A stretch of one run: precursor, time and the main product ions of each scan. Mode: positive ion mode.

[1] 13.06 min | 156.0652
72.9379:3 74.9383:13 92.9489:2 110.0606:3 113.9642:6 114.9660:6 115.0400:2 115.9646:100 133.9751:12 138.0554:3 156.0671:6

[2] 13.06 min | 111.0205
77.9993:3 78.9998:39 79.9972:3 87.0046:2 88.0050:100 89.0026:7 97.0101:9

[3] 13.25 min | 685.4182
60.0453:6 81.0705:3 86.0972:3 184.0743:15 185.0114:6 189.0059:5 199.0267:4 203.0218:5 241.0743:11 264.2688:4 270.0769:4 282.2790:4 371.1184:3 371.1736:100

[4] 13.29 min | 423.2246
81.0703:3 95.0865:4 109.1016:3 121.1018:3 154.0845:7 165.0915:3 242.1547:30 256.1701:4 270.1499:3 292.1313:13 310.1424:81 324.1573:7 336.1183:3 423.2244:100

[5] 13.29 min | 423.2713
95.0861:4 109.1015:3 154.0845:9 165.0913:3 242.1546:38 256.1698:7 270.1487:4 292.1318:16 309.1588:3 310.1423:100 311.1474:3 324.1577:15 336.1190:3 423.2762:26

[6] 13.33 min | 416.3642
119.0861:20 120.0894:11 150.0680:29 151.0758:94 152.0836:13 164.0837:7 177.0916:4 191.1072:39 205.1231:3 373.3112:3 375.1672:3 398.3678:3 416.3664:100

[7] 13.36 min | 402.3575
81.0704:2 95.0862:2 162.0769:6 242.1546:52 243.1580:100 244.1608:3 256.1700:19 257.1732:58 271.1528:4 283.2640:85 284.2664:2 384.3118:5

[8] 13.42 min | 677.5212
60.0452:3 95.0858:3 128.0321:6 184.0739:17 253.2167:4 264.2682:3 306.2803:3 308.2969:3 326.3074:3 435.2846:14 518.4932:5 536.5043:100 590.4771:20 659.5028:6

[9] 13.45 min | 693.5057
60.0450:2 81.0706:3 135.1173:3 153.1286:3 184.0737:4 203.0343:25 215.0341:3 308.2963:4 321.2422:5 326.3063:17 340.3205:4 534.5261:8 552.5362:100 693.5096:9

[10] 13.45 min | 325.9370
62.0608:3 67.0549:3 69.0705:3 81.0707:6 83.0862:3 95.0861:4 109.1016:4 185.0706:4 212.0820:4 213.0664:12 233.9005:3 243.8841:5 261.8956:6 280.1453:100

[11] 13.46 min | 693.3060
81.0707:3 95.0861:3 135.1176:3 153.1277:2 184.0739:8 203.0343:22 215.0342:3 308.2954:4 321.2411:5 326.3060:17 340.3217:3 534.5261:8 551.5245:8 552.5361:100

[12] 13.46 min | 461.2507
57.0708:8 69.0707:11 81.0704:10 83.0863:6 95.0863:12 109.1014:6 119.0858:10 155.0107:7 184.0734:7 220.9303:6 220.9519:8 341.3055:7 443.3581:8 461.2530:100

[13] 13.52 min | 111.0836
77.9995:3 78.9997:40 79.9973:4 87.0047:3 88.0050:100 89.0025:9 91.0067:3 97.0103:8

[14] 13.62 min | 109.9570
77.9998:4 78.9998:40 79.9971:2 87.0043:3 88.0050:100 89.0025:5 91.0062:3 97.0104:9 100.0118:3

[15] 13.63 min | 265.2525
57.0707:20 67.0550:22 69.0707:41 81.0707:40 83.0863:45 95.0863:47 97.1018:44 109.1018:34 111.1175:20 121.1017:34 135.1173:36 149.1329:25 247.2426:47 265.2503:100

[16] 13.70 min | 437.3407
81.0706:2 84.0813:2 95.0861:4 109.1017:2 154.0840:10 159.1161:2 256.1708:20 306.1474:11 323.1778:2 324.1226:4 324.1582:100 325.1616:3 377.2312:6 422.2451:4

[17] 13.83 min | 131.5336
69.0705:3 69.9946:3 78.9997:26 79.9976:4 85.0485:4 86.0972:100 88.0050:86 89.0027:11 91.0548:4 97.0103:10 97.0160:2 111.0210:10 115.9648:11

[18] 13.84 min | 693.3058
81.0706:3 95.0862:3 135.1169:3 153.1279:2 184.0739:9 203.0345:22 215.0345:3 308.2964:4 321.2397:6 326.3066:17 340.3218:3 534.5259:8 551.5227:8 552.5362:100

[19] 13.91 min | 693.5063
81.0705:4 95.0861:2 135.1173:3 153.1280:2 184.0739:5 203.0343:22 215.0349:3 308.2961:4 321.2407:6 326.3064:18 340.3212:5 534.5256:8 552.5361:100 693.5093:11

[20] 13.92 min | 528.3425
57.0706:2 60.0450:3 81.0703:4 83.0861:3 95.0857:3 160.0757:7 256.1701:76 256.2639:3 264.2690:100 284.1662:10 402.3383:3 403.3442:7 492.4760:3 510.4932:8

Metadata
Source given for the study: cereal vinegar sediment (food)
Instrument: Q Exactive HF-X
Material: cereal vinegar sediment
Extract: 80% methanol
Method: positive mode, HSS T3, Q Exactive HF-X
Data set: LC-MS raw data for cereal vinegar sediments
